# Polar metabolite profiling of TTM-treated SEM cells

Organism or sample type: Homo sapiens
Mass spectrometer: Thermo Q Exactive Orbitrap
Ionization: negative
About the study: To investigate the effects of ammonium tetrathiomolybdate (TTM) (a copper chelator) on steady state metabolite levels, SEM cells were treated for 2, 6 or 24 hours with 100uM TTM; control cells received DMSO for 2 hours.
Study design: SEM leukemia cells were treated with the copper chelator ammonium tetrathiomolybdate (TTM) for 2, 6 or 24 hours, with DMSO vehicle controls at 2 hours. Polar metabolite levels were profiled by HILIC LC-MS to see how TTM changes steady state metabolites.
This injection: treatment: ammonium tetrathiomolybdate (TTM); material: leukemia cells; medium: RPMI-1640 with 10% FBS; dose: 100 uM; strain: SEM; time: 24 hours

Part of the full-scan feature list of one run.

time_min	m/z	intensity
1.53	289.023	3.4e5
1.53	517.316	2.9e5
1.53	717.528	2.8e5
1.54	152.988	3.5e6
1.54	180.012	1.9e6
1.54	391.023	1.7e6
1.54	281.248	1.6e6
1.54	522.920	1.5e6
1.54	742.541	1.5e6
1.54	224.002	1.4e6
1.54	94.114	1.1e6
1.54	151.981	8.3e5
1.54	305.018	8.1e5
1.54	94.112	7.7e5
1.54	872.603	7.3e5
1.54	179.017	6.6e5
1.54	765.530	5.6e5
1.54	416.946	5.0e5
1.54	843.561	4.9e5
1.54	334.000	3.8e5
1.54	726.545	3.4e5
1.54	134.894	3.4e5
1.54	698.560	3.3e5
1.54	182.028	3.2e5
1.54	826.562	3.0e5
1.54	895.591	2.8e5
1.54	150.014	2.7e5
1.54	464.314	2.7e5
1.54	267.024	2.6e5
1.54	761.549	2.4e5
1.54	852.578	2.4e5
1.56	393.022	1.6e6
1.56	420.032	1.5e6
1.56	260.992	1.4e6
1.56	798.250	1.3e6
1.56	212.002	1.1e6
1.56	350.015	8.8e5
1.56	123.998	8.7e5
1.56	105.751	7.0e5
1.56	426.986	6.6e5
1.56	290.990	6.1e5
1.56	337.012	6.0e5
1.56	94.753	5.8e5
1.56	154.996	5.2e5
1.56	241.144	5.0e5
1.56	253.217	3.7e5
1.56	213.186	3.5e5
1.56	230.994	3.4e5
1.56	321.001	3.2e5
1.56	316.010	3.0e5
1.56	271.227	3.0e5
1.56	327.163	2.7e5
1.56	834.586	2.3e5
1.56	94.068	2.1e5
1.58	408.980	3.2e6
1.58	275.979	2.3e6
1.58	276.987	2.2e6
1.58	848.605	2.2e6
1.58	259.118	1.3e6
1.58	259.984	1.1e6
1.58	294.179	9.1e5
1.58	815.029	8.9e5
1.58	287.149	7.5e5
1.58	878.973	7.2e5
1.58	269.248	6.3e5
1.58	382.997	6.0e5
1.58	832.985	6.0e5
1.58	804.577	5.3e5
1.58	223.170	5.2e5
1.58	528.271	5.2e5
1.58	765.573	5.0e5
1.58	87.008	4.9e5
1.58	225.149	4.9e5
1.58	237.149	4.3e5
1.58	616.472	3.9e5
1.58	305.974	3.4e5
1.58	154.993	3.4e5
1.58	486.939	3.2e5
1.58	273.134	3.1e5
1.58	832.608	3.0e5
1.58	329.190	2.8e5
1.58	108.003	2.7e5
1.58	91.731	2.3e5
1.58	220.178	2.2e5
1.60	851.002	1.0e6
1.60	274.002	9.1e5
1.60	331.139	6.3e5
1.60	363.977	5.7e5
1.60	388.060	5.5e5
1.60	700.530	5.2e5
1.60	226.027	5.0e5
1.60	257.989	4.9e5
1.60	277.144	4.7e5
1.60	341.060	4.5e5
1.60	252.168	4.3e5
1.60	221.154	3.8e5
1.60	341.179	3.4e5
1.60	225.010	3.3e5
1.60	308.989	3.3e5
1.60	313.164	2.9e5
